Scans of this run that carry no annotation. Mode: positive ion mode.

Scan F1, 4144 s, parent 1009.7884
124.9993 5
184.0728 100
185.0765 21
186.0773 11

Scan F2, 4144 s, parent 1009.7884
375.1800 7
407.2500 6
506.1993 9
542.5406 7
668.5778 12
705.3685 7
706.7085 10
731.6160 10
751.3032 15
752.3666 7
770.6926 14
800.8481 10
838.1781 12
853.9131 10
920.9972 16
924.9092 6
945.8552 11
947.0912 12
948.1305 8
948.9124 7
950.0486 18
962.7478 6
963.7903 18
964.7506 7
967.1359 14
990.9855 100
992.1553 45
993.2219 12

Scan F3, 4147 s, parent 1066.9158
308.2052 6
423.4286 5
460.3700 5
577.6143 6
631.6327 6
640.4955 6
722.7213 8
877.4747 8
883.9227 10
896.9550 7
963.1410 7
965.0775 18
979.0515 17
983.9963 10
1004.0753 19
1005.0732 24
1007.8569 16
1009.1090 9
1021.0275 17
1022.1440 9
1024.3274 5
1030.7096 10
1031.4368 15
1037.2377 7
1038.8740 8
1048.4751 10
1049.1151 100
1049.9912 8

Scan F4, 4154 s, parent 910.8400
351.2595 11
401.4897 25
447.4161 25
581.5729 10
627.2162 6
628.4205 12
629.5264 19
645.9344 17
650.6671 54
651.6133 17
672.6021 28
676.4252 10
729.3760 12
764.5994 11
808.6223 12
822.8262 8
848.2859 9
852.1230 15
852.7708 8
854.1030 11
874.8458 8
880.3213 17
892.1372 100
893.0143 43
894.2919 21

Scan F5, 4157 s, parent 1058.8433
478.4077 15
496.3272 8
612.8494 7
614.8541 8
651.5894 46
662.8114 7
664.5538 7
675.7445 7
717.0752 10
729.5505 76
730.4574 100
748.6794 14
792.8816 7
794.7499 10
801.2548 9
802.5923 38
820.6404 49
875.9036 27
918.0690 10
925.8043 15
934.7163 9
985.8729 8
998.1067 11
999.9312 35
1012.9866 14
1020.0444 10
1023.1196 7
1040.9552 11

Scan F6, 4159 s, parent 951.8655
621.5703 42
622.6491 100
623.5670 51
624.5620 7
643.6749 6
645.5150 22
646.5461 69
647.5527 19
648.5245 4
667.8259 3
671.6507 4
672.6323 4
693.6388 13
694.5372 32
695.5309 25
696.4650 6
796.1121 3
842.2137 4
892.1560 4
896.0251 4
908.9368 3
915.1699 3
932.9702 5
933.9222 16

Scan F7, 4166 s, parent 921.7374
294.0935 4
437.4408 4
438.4964 3
451.5330 4
471.3058 4
479.5863 7
480.5043 6
483.4434 3
493.5215 5
507.7816 7
508.7114 5
522.6591 6
575.6238 81
576.5779 100
599.6536 7
600.5435 5
602.6027 3
621.6799 5
622.5104 18
648.7267 5
649.6566 8
650.5992 9
834.7910 5
836.7504 5
885.9222 3
886.8710 5
903.9719 7
904.8151 64

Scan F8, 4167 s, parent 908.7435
390.2662 14
428.2601 22
497.3583 32
609.4142 43
623.5560 20
653.6434 24
656.3342 50
657.0658 22
680.5196 23
723.4995 50
839.1437 17
846.7928 46
849.9381 41
877.9380 100
890.8032 96

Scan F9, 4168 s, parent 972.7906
625.6408 52
626.5955 93
627.5795 100
954.9475 51
955.8658 52

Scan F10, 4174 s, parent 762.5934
183.9721 100
184.9532 8
477.5440 3
478.5261 3
621.6557 3
719.5588 3
744.6427 2

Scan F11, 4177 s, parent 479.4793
293.1584 3
387.4313 4
389.4075 5
405.3968 18
406.4940 3
407.4840 6
425.4377 100
426.4682 18
479.4834 60

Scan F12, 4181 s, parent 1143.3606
281.0735 44
283.0876 17
295.0457 90
296.1523 65
297.0656 12
369.1655 100
370.2234 79
371.1774 43
557.6356 20
565.6840 13
691.5533 16
763.5277 15
848.8102 16
864.4407 12
891.7787 25
892.9347 20
983.9407 13
1056.2931 13
1059.3436 14
1063.2252 13
1081.2712 20
1084.3018 12
1085.8740 22
1099.1056 14
1102.9866 27
1107.7874 14
1126.6348 75
1127.3732 50

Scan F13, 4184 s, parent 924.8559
351.3290 3
575.5297 3
597.5446 35
598.6966 12
599.6533 5
600.5887 3
621.5858 100
622.5504 29
623.7141 3
643.4768 3
645.5730 27
646.6443 10
669.5964 59
670.6543 25
907.9127 3

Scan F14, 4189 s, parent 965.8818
366.9520 21
455.4993 28
487.5359 30
553.6473 19
555.6383 23
636.6077 15
641.6532 13
650.0097 15
658.8888 14
661.5254 18
671.5903 23
704.6956 32
775.7250 20
806.0959 19
807.9352 12
868.0621 21
878.4667 56
884.4264 18
888.2787 30
907.4645 21
920.9729 14
923.9922 18
928.0370 20
937.1619 100
938.2063 16
946.9730 34
948.0038 79
949.2623 34

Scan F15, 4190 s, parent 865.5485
339.9515 13
473.5311 59
490.5558 5
491.5489 100
847.8988 6
848.6013 14

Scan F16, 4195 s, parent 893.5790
249.2573 7
279.0472 12
283.1982 15
345.1309 8
368.2957 8
452.9350 35
457.3472 10
466.1191 10
471.4903 10
479.5280 20
490.7148 9
510.4143 6
610.7942 31
620.4594 15
636.6826 13
641.4479 25
643.8752 11
699.0798 9
778.9491 7
796.8835 14
808.8269 20
834.5824 20
848.9159 7
854.7979 15
857.0399 9
874.8412 74
876.0201 100
877.2291 13

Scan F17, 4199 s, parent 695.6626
311.3875 18
341.2753 7
357.1118 6
393.2379 7
423.0944 7
451.5547 7
458.4307 11
486.4634 13
507.5337 9
508.6817 6
571.4171 14
597.8240 9
616.9316 6
619.4995 15
622.8520 12
635.4973 22
636.4509 8
637.4416 19
639.5264 17
644.6335 8
647.5793 13
650.7319 21
652.4099 6
665.9467 7
677.6019 66
678.6638 100
679.6105 35
687.2876 6

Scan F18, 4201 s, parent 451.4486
115.0946 2
237.2251 3
251.2111 3
283.2510 3
377.4380 13
397.4825 100
398.4761 2
434.4165 6

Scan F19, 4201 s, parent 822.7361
255.1808 37
339.8618 30
350.2148 22
352.2327 22
468.4525 42
482.2499 33
510.6216 55
549.7303 68
551.6794 56
552.3022 40
568.7537 24
576.6434 35
577.5381 23
604.5815 26
699.9785 30
789.1409 59
789.9613 36
804.8347 100

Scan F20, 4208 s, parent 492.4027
250.1978 21
279.1591 19
342.3354 12
361.0923 37
366.2699 14
376.4541 29
395.3538 30
402.3634 14
431.6878 22
435.1192 16
464.3740 33
473.7340 100
474.6755 10

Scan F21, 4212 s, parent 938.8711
289.1081 20
391.4000 26
487.3011 25
507.7905 22
550.6276 18
612.6953 20
625.2855 36
654.6249 17
656.4534 40
661.4551 28
669.4278 17
682.5663 54
684.4965 63
770.0127 21
809.5975 21
817.9839 41
856.8549 30
864.7418 17
865.4927 19
878.4465 17
879.8558 54
880.8879 23
884.9838 22
902.0594 36
912.1104 25
920.0822 94
921.0247 100
922.1926 42

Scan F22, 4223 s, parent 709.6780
530.4915 3
548.6743 2
608.5621 3
646.7682 2
651.4839 2
663.6357 9
664.4895 100
665.3070 7
677.3892 3
691.7031 10
692.8010 4

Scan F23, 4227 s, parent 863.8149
287.1006 59
302.2181 30
341.2846 17
371.9346 40
495.4871 7
523.5139 55
525.6044 30
534.0261 52
550.6014 38
571.6226 7
577.7600 35
581.2626 77
611.5073 13
678.9270 23
681.4198 12
722.6992 24
789.7831 52
833.9064 100
838.8854 50
846.0273 24

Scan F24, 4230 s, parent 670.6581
213.9874 21
227.1717 100
241.2306 9
242.2669 12
243.2532 18
255.1618 28
256.2304 42
270.2841 19
284.2827 15
285.2445 11
303.2646 9
313.3870 10
371.2873 10
385.3398 13
408.6689 13
425.4625 11
465.5608 9
466.5208 28
467.5509 35
480.7676 92
495.6587 14
573.4612 38
574.9510 13
586.7847 13
635.7620 18
652.6799 49
653.7039 88
654.6850 13

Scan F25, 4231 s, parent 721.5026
184.0344 38
305.2749 7
324.2616 7
335.3036 15
336.2728 9
364.3677 6
423.4835 21
465.4359 13
469.3763 8
534.4420 6
547.7171 9
549.5469 8
579.4780 9
580.7120 50
581.4565 7
585.5045 10
606.6262 15
633.5017 9
661.7288 21
663.5133 8
664.6288 6
666.5254 6
675.5573 6
679.8032 7
688.3934 7
702.5811 8
703.6876 100
704.7565 48

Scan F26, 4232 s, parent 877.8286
327.2599 2
551.6646 2
552.6370 1
573.5401 17
574.5696 4
599.6893 2
603.7565 1
621.5670 39
622.5721 12
859.8011 1
877.8187 100

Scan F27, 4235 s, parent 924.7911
245.2912 16
258.2717 11
269.2582 12
433.2787 11
515.5935 12
549.8429 18
577.5785 27
578.6881 34
579.6174 83
603.5906 100
619.8669 25
625.7831 31
651.6938 21
662.9640 17
671.4695 14
743.0844 15
814.9166 29
848.5697 14
865.9103 21
867.8364 36
882.1906 31
889.0129 21
889.7595 12
896.0258 15
905.1005 11
906.1929 75
907.1338 66
907.9833 89

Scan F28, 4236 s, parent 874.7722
287.2255 5
288.2195 8
362.2266 2
410.8391 2
508.2965 2
509.5031 3
550.6514 4
551.6547 34
552.5844 99
553.6471 88
554.4600 3
575.6368 16
577.4698 3
599.9305 17
600.6881 34
601.6012 21
603.6718 16
636.7105 3
731.8136 3
831.7646 2
837.7551 2
839.9799 5
856.9607 15
857.8252 100
859.0120 3

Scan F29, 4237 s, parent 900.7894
269.1604 2
270.2223 2
287.2004 5
288.2866 5
313.2482 3
314.2977 2
552.5962 4
553.6722 4
577.6233 31
578.5990 89
579.5783 80
599.5674 5
600.5526 14
601.5479 13
625.6155 4
626.5828 15
627.5977 18
865.8363 5
882.8817 14
883.8512 100

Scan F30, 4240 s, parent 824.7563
523.5488 11
524.5110 27
525.5198 28
538.6293 2
539.5270 3
549.5150 26
550.5510 74
551.5504 100
552.5564 50
553.5905 54
564.6888 3
565.6304 3
577.5265 4
578.5419 19
579.5485 24
644.9629 2
806.8167 3
807.7694 26

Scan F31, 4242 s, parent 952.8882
442.4482 2
471.5420 3
568.6233 2
601.6503 3
603.5121 3
605.0500 5
606.6212 3
625.6158 7
627.5646 10
649.5967 100
669.5899 51
683.2616 2
688.1010 2
697.8596 6
750.6837 2
821.8682 2
851.0020 2
855.1198 2
866.7682 2
893.9153 3
912.2336 2
916.8661 4
922.2827 2
925.3759 3
934.2692 8
935.1364 14
936.3353 4

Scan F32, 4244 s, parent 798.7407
265.2389 9
294.2929 5
393.2000 6
414.1769 10
444.3728 5
505.1951 6
523.6904 9
524.6416 43
525.6071 30
538.7572 13
542.6046 5
551.7644 8
552.6738 9
553.6949 14
588.7366 13
616.7091 9
635.7303 6
636.8024 9
638.8115 6
657.6129 15
668.6012 6
675.6890 8
676.7180 6
719.9198 5
743.0234 6
755.6315 100
756.8341 25
780.7656 32

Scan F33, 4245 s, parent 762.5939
184.0060 100
185.0583 5
186.0923 2
577.5643 2
621.6782 2
719.5864 5
743.9736 4
745.0426 5

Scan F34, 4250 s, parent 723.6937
357.1575 8
361.3679 9
364.3484 27
439.5297 7
443.5157 6
467.3895 7
501.5875 6
517.3532 6
554.2025 6
571.4476 11
599.6732 34
603.6387 10
625.6733 44
626.6216 17
647.5454 11
649.3757 16
650.5040 12
663.6271 33
664.4177 13
665.5265 21
670.5619 6
680.8411 7
681.6299 46
687.8237 7
705.6539 88
706.7068 100
707.6923 17
714.7500 8

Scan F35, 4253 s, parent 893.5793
233.0951 5
237.2898 6
335.4116 7
340.1335 12
361.4470 9
379.3117 5
501.5971 67
518.0278 5
519.7012 100
545.5796 6
557.4712 5
563.7028 5
567.6261 5
583.2918 7
607.6906 6
611.6667 6
626.1317 9
636.7972 11
652.6589 5
709.6267 10
789.7014 6
819.7361 16
821.9897 5
834.7542 10
835.5819 17
851.6179 6
858.2448 11
876.1183 40

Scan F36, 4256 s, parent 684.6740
241.1821 32
242.1952 32
243.2454 13
255.3008 9
256.2423 7
269.2098 21
270.2535 28
271.2249 13
283.3261 7
297.3562 7
298.3352 14
355.1606 14
411.4632 9
424.5214 23
429.1146 80
430.2014 41
439.4110 16
451.5162 14
452.5020 39
453.5029 48
465.5032 7
481.5496 100
494.6028 11
495.7098 17
648.7610 8
666.7100 35
667.6616 48
668.6144 8

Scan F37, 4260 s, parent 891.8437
327.3457 34
515.7245 19
564.6082 6
565.2797 8
573.1648 24
584.3912 15
587.5657 76
621.5653 52
635.7540 100
636.3811 28
639.3668 41
640.3857 21
665.9019 31
699.6776 55
741.6804 13
756.6652 13
757.6901 15
759.9360 34
763.8796 13
767.3746 30
796.0067 15
812.6844 19
818.7521 47
832.6113 6
833.7239 7
872.9744 14
881.3052 17

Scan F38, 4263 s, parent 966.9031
388.3325 19
415.1639 18
416.2452 33
503.5867 21
545.8395 16
645.6448 16
669.3708 28
681.4803 22
683.7963 16
684.6993 25
685.6138 28
686.5828 48
709.5120 47
710.5963 81
780.5283 18
782.3743 21
784.8250 16
838.0188 25
879.4520 39
905.0325 16
906.9933 47
908.0669 68
910.5089 26
920.8771 18
930.9167 25
948.1471 80
949.1036 100
950.0321 48

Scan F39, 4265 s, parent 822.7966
95.0857 27
104.9957 16
113.0540 15
145.8634 22
184.0725 46
365.3531 21
381.8547 18
526.3989 21
535.4639 15
540.2180 20
549.4861 100
551.5042 91
576.5591 17
639.2124 19
804.8152 38

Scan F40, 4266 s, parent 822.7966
341.2879 52
444.5280 67
481.1161 100
484.2997 50
528.4575 56
537.3578 63
549.5878 81
571.6708 39
574.5487 47
594.5173 86
625.6830 71
639.6779 67
649.4987 63
669.4891 47
728.5138 67
763.4780 45
764.5498 44
791.0713 47
792.9127 41
805.9680 40
810.0823 51

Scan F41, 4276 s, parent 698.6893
256.2072 12
283.3139 39
284.2550 45
285.3218 21
297.3420 18
298.3410 27
312.3123 52
341.3922 11
369.3261 13
382.4712 9
396.4442 13
397.4447 19
409.4467 11
410.4288 17
411.3575 28
436.7206 9
439.5350 29
453.4901 100
466.5405 18
480.7551 28
481.6730 17
600.5423 15
601.5821 11
639.3201 20
680.1520 19
680.8767 59
681.7628 64
682.8893 25

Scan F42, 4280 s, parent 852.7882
551.5839 17
552.5852 57
553.5693 58
577.5734 23
578.5895 85
579.5657 100
580.5669 2
835.8378 19

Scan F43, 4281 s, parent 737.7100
106.8506 3
109.1023 4
123.1166 4
144.0336 3
184.0729 100
185.0767 29
186.0777 22
210.9800 3
262.8665 3
277.3215 3
337.7930 4
391.0133 4
454.2012 4
542.6351 3
555.6594 4
734.9125 3

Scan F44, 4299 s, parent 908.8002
577.6547 5
597.3995 6
598.5524 5
599.5994 19
600.4330 5
601.6071 17
602.6193 11
603.6538 7
604.5963 4
623.5383 35
624.5653 28
625.6053 100
626.6375 57
627.6997 24
628.5825 6
651.6385 13
652.6935 14
653.6608 6

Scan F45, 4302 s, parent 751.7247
266.2827 4
341.3231 3
361.2242 32
362.2673 4
364.2578 57
365.2634 7
366.2522 3
389.3278 26
390.3612 27
391.3708 16
392.3399 100
414.2866 4
610.5641 13
611.6694 13
627.6514 6
654.7374 4
663.7817 6
692.5498 7
693.5472 6
694.5908 7
706.7310 6
708.0693 5
709.5359 22
716.6528 5
733.7744 16
734.6648 51
735.5355 9
751.7151 43

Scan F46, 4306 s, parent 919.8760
231.0467 1
345.3586 2
551.6158 2
613.5625 4
615.6805 3
621.7166 5
627.3097 2
635.6710 8
640.7911 1
649.5907 5
667.3475 2
668.4468 2
757.6465 2
786.0016 1
803.2094 2
803.8936 1
808.7043 2
827.7325 1
834.8566 5
860.6364 4
861.7509 5
874.8395 2
881.8573 5
883.7874 6
884.8844 2
901.8708 5
902.8507 3
919.8715 100

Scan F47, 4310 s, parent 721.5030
184.0457 49
225.1783 24
339.3863 16
351.4062 99
353.3243 33
366.3774 38
375.4391 19
381.4209 45
394.4283 29
404.6682 22
408.0977 44
411.3214 17
413.2668 18
436.4929 37
437.4393 34
463.5097 17
492.4962 19
519.2893 18
529.4514 16
545.7132 22
577.9609 25
595.5267 41
597.5050 35
651.7198 19
662.5190 42
703.7904 100
704.7522 86
705.7006 72

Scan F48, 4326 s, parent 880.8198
551.6356 5
552.5988 13
553.6093 11
577.5750 21
578.6042 75
579.5782 100
580.5867 83
581.5764 87
605.6155 14
606.6189 55
607.5944 67
862.7909 2
863.8564 27

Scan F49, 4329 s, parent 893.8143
263.3221 59
389.6898 94
395.3447 58
423.4941 15
451.3749 87
465.5680 44
508.6874 54
515.4052 76
522.5748 26
525.3683 74
535.7028 100
580.7314 34
599.4556 78
636.7310 89
678.9813 27
852.9309 62
876.1364 29
876.9996 49

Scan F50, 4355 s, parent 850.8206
178.0570 1
263.2354 1
279.3252 1
521.4041 1
528.9122 1
549.6027 1
551.5845 12
577.5956 12
591.9464 1
595.7164 1
657.5856 1
664.4715 1
668.5146 1
676.4703 1
688.9714 1
734.6942 1
767.2007 1
770.5187 1
777.3131 1
791.0120 1
792.6558 2
794.3444 1
826.9729 1
828.2122 1
832.8595 3
833.7914 2
847.6406 1
850.8281 100

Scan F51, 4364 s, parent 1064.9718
311.2269 4
334.2841 4
451.4448 7
479.6871 4
507.7325 5
535.6023 4
570.5351 7
595.6545 4
637.6992 4
651.6650 6
735.7189 7
744.9279 7
802.9949 5
805.8682 7
861.9917 5
876.0533 5
965.4866 6
1003.2362 5
1005.4894 10
1019.2169 7
1021.0753 4
1023.1897 10
1030.1971 6
1035.2930 6
1036.3127 6
1047.1393 100
1048.0483 7
1050.2444 5

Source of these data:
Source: Mus musculus
MS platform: LTQ Orbitrap Velos
Preparation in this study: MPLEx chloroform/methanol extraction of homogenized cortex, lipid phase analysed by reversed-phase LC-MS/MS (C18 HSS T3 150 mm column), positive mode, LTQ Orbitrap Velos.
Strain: C57BL/6J
Method: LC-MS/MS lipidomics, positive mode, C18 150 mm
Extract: MPLEx chloroform/methanol, lipid phase
Time: 1 days
Material: brain cortex
Treatment: West Nile virus E218A mutant
Dataset: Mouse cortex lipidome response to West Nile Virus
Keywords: omics, lipidomics, WNV
